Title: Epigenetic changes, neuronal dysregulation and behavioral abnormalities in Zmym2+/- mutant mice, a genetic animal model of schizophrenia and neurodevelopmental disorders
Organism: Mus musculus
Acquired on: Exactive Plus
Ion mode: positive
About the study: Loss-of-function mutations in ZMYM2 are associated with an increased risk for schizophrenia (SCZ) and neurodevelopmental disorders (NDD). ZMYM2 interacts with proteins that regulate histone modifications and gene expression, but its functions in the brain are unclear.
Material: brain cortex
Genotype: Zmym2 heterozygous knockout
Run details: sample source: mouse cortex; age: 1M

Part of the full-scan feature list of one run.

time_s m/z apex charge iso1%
544 745.621 1.0e6 1 46
545 766.537 1.0e6 1 44
545 727.547 9.7e5 1 30
545 718.575 1.3e7 1 42
545 762.545 1.6e6 1 46
545 720.591 2.7e7 1 46
546 627.535 9.5e5 1 50
546 810.601 5.0e8 1 51
546 768.555 1.6e8 1 48
546 791.539 3.1e6 - -
546 676.529 1.1e6 1 50
546 568.567 8.0e5 1 50
547 790.536 6.9e6 - -
547 861.620 2.0e6 - -
548 860.617 3.6e6 - -
549 634.541 4.3e6 1 39
549 838.560 2.2e6 1 56
549 592.567 9.2e5 1 48
549 774.601 2.2e7 1 49
549 832.583 8.7e6 1 54
549 639.496 1.1e6 - -
550 796.583 1.9e6 1 42
550 738.544 9.4e5 1 37
550 917.560 9.2e5 - -
551 777.562 7.4e5 1 35
551 565.567 8.1e6 1 38
551 778.617 1.7e6 1 47
551 886.633 7.6e5 1 57
551 734.615 7.3e5 1 50
551 837.620 7.1e6 1 28
551 820.625 1.8e6 1 53
551 858.598 1.0e6 1 54
551 756.636 9.9e5 1 54
551 739.573 7.7e5 1 49
552 798.645 9.6e5 1 61
552 768.588 3.4e6 1 49
552 562.520 2.4e6 1 33
552 553.460 9.4e5 1 44
552 746.607 6.4e7 1 46
552 790.561 1.0e7 1 43
552 812.545 1.6e6 1 47
552 725.530 1.1e6 - -
553 548.504 2.0e7 1 36
553 744.591 4.6e6 1 50
553 475.415 1.8e6 1 34
553 419.352 8.1e5 1 35
553 785.085 1.7e6 1 21
554 762.601 6.1e8 1 47
554 784.583 2.4e7 1 49
554 702.544 2.3e7 1 45
554 773.591 3.2e6 2 76
554 720.554 2.5e6 1 50
554 724.526 2.2e6 - -
554 869.562 1.4e6 1 63
554 852.570 1.0e6 1 28
554 771.572 1.8e6 1 34
554 820.656 7.5e5 1 53
555 840.576 6.2e6 1 53
555 814.623 2.6e6 - -
556 752.560 2.8e7 1 50
556 862.556 1.2e6 1 41
556 774.541 3.0e6 1 46
556 660.556 2.1e6 1 48
556 663.454 2.2e7 1 45
556 694.496 3.7e6 1 44
556 685.436 1.2e6 1 48
556 796.622 1.1e6 1 62
556 782.652 8.4e5 1 60
556 804.631 7.5e5 1 61
556 680.481 9.9e6 1 49
556 781.619 1.4e6 1 44
556 721.507 1.3e6 - -
557 794.569 4.9e6 1 55
558 776.560 1.1e8 1 50
558 759.638 3.1e7 1 47
558 798.541 1.0e7 1 50
558 781.580 1.4e6 1 42
558 818.606 1.2e6 1 58
558 551.503 8.6e5 - -
558 586.541 4.3e6 1 42
558 800.553 1.7e6 - -
558 313.274 1.1e6 1 19
559 862.632 1.7e6 1 54
560 820.621 1.2e6 1 57
560 772.622 2.0e6 1 45
560 750.541 1.6e6 1 41
560 770.607 9.5e5 - -
560 801.559 7.8e5 - -
560 728.559 1.4e7 1 49
560 779.577 5.3e6 - -
561 770.570 1.4e6 1 49
561 826.574 9.8e5 1 57
562 788.617 5.9e8 1 49
562 746.570 1.5e7 1 45
562 799.607 1.9e6 2 90
562 794.606 9.2e5 1 44
562 780.585 1.6e6 - -
562 811.101 1.0e6 1 32
562 752.560 4.3e7 1 46
562 846.668 1.0e6 1 46
